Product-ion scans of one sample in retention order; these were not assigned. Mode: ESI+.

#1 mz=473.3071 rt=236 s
295.169|100%
296.172|42%
279.172|11%
297.177|8%
267.176|8%
355.189|7%
277.155|5%
239.182|5%
278.159|4%

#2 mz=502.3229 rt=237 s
295.169|100%
88.076|20%
355.191|19%
297.185|18%
296.173|11%
269.190|6%
313.181|5%
267.176|5%
97.064|5%
440.245|4%

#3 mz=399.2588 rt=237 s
297.185|100%
269.190|56%
279.175|31%
298.189|27%
270.194|15%
255.138|11%
237.128|8%
251.179|7%
280.177|6%
223.112|6%

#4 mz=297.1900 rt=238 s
269.190|100%
279.174|61%
209.134|41%
223.112|34%
237.127|28%
185.132|26%
195.119|20%
201.127|20%
185.097|20%
255.140|20%

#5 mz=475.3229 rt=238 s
295.170|100%
313.178|23%
355.188|19%
296.171|16%
297.187|11%
269.187|9%
293.149|8%
339.202|8%
279.171|7%
298.189|6%

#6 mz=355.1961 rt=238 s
295.169|100%
277.158|24%
267.172|22%
296.174|18%
225.128|15%
253.124|13%
239.185|11%
269.193|6%
237.126|6%
262.128|5%

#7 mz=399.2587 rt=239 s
297.186|100%
269.191|56%
279.174|28%
298.188|25%
270.193|11%
255.138|11%
237.128|7%
280.177|6%
241.123|6%
251.180|6%

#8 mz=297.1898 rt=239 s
269.190|100%
279.174|85%
209.133|36%
201.127|31%
251.178|30%
237.126|30%
241.122|29%
209.098|25%
223.113|25%
264.153|24%

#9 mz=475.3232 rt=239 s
295.170|100%
279.170|24%
296.169|21%
297.181|18%
313.176|11%
267.173|6%
339.200|6%
295.220|5%
298.189|5%
269.186|5%

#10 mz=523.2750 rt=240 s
121.064|100%
297.186|48%
269.191|29%
296.175|24%
279.171|23%
315.204|23%
295.168|23%
213.126|17%
298.190|16%
281.159|15%

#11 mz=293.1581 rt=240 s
293.157|100%
221.123|72%
203.103|60%
105.070|39%
195.120|37%
265.153|36%
161.098|33%
247.145|28%
267.176|25%
183.107|22%

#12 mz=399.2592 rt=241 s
297.185|100%
269.191|57%
279.175|31%
298.188|22%
270.193|12%
255.139|11%
237.128|8%
251.179|7%
223.113|6%
280.179|6%

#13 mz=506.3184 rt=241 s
295.170|100%
296.172|29%
355.191|17%
297.179|6%
356.192|5%
267.174|5%
313.178|4%

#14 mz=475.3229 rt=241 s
295.169|100%
297.182|25%
279.173|19%
296.174|15%
313.182|8%
355.184|8%
339.194|6%
267.179|6%
171.069|5%
298.189|5%

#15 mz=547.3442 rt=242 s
431.201|100%
471.240|100%
311.165|59%
83.049|51%
297.183|43%
269.191|39%
291.125|34%
283.171|33%
329.173|31%
295.168|29%

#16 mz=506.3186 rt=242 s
295.170|100%
296.173|29%
355.190|17%
267.176|5%
313.179|5%
277.160|5%
356.193|5%
297.178|4%

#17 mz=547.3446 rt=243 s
431.208|100%
471.235|76%
311.163|51%
329.176|34%
432.207|34%
283.168|26%
472.240|26%
295.170|24%
297.184|24%
83.048|22%

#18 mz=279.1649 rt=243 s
149.024|100%
233.133|13%
150.028|8%
117.071|8%

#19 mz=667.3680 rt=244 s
293.155|100%
395.226|21%
311.162|19%
667.359|17%
275.142|12%
265.161|10%
294.156|8%
367.221|6%
251.110|5%
396.229|5%

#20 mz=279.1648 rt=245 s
149.024|100%
233.133|13%
150.027|8%
105.071|5%
167.036|4%

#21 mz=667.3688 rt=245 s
293.153|100%
395.223|20%
311.160|16%
294.159|11%
311.187|8%
367.244|4%

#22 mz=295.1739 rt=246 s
161.097|100%
277.158|96%
185.134|65%
225.126|64%
253.122|52%
197.137|47%
207.118|38%
267.175|36%
209.136|35%
171.115|34%

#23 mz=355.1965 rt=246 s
295.169|100%
267.173|30%
296.175|29%
277.155|12%
239.179|9%
225.137|9%
227.103|6%
251.147|5%
207.113|5%
259.156|5%

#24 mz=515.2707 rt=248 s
295.169|100%
313.178|45%
267.174|34%
83.049|28%
296.174|18%
314.183|17%
285.186|13%
277.158|12%
355.190|11%
295.214|10%

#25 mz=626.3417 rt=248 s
293.154|100%
294.158|25%
311.164|23%
395.221|15%
275.144|12%
265.159|11%
247.149|6%
312.168|5%
413.230|4%
429.204|4%

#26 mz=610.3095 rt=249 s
293.154|100%
311.164|37%
105.033|25%
294.157|22%
415.191|13%
265.161|11%
275.145|10%
393.205|9%
83.049|9%
312.165|7%

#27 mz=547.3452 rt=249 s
431.206|100%
471.235|83%
329.174|39%
311.164|34%
283.170|30%
83.050|25%
432.212|21%
472.238|21%
291.118|15%
371.185|14%

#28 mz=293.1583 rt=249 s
275.143|100%
221.128|80%
265.158|67%
156.090|55%
221.157|46%
235.112|43%
247.142|39%
145.097|37%
277.167|34%
161.094|30%

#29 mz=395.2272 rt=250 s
293.149|100%
269.189|51%
297.189|50%
279.177|41%
275.140|33%
223.115|23%
85.064|22%
294.158|20%
395.223|20%
295.164|20%

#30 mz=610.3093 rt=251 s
293.154|100%
311.164|44%
105.033|29%
294.158|23%
415.189|11%
83.048|11%
265.157|11%
275.142|11%
393.205|10%
312.167|9%

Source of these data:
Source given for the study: eudicotyledons
Acquired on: Maxis II q-TOF
Preparation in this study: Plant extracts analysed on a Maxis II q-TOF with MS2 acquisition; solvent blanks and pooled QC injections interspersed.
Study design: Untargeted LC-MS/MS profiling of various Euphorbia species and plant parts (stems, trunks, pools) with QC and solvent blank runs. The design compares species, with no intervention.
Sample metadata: material: stem
Dataset: Various plant parts
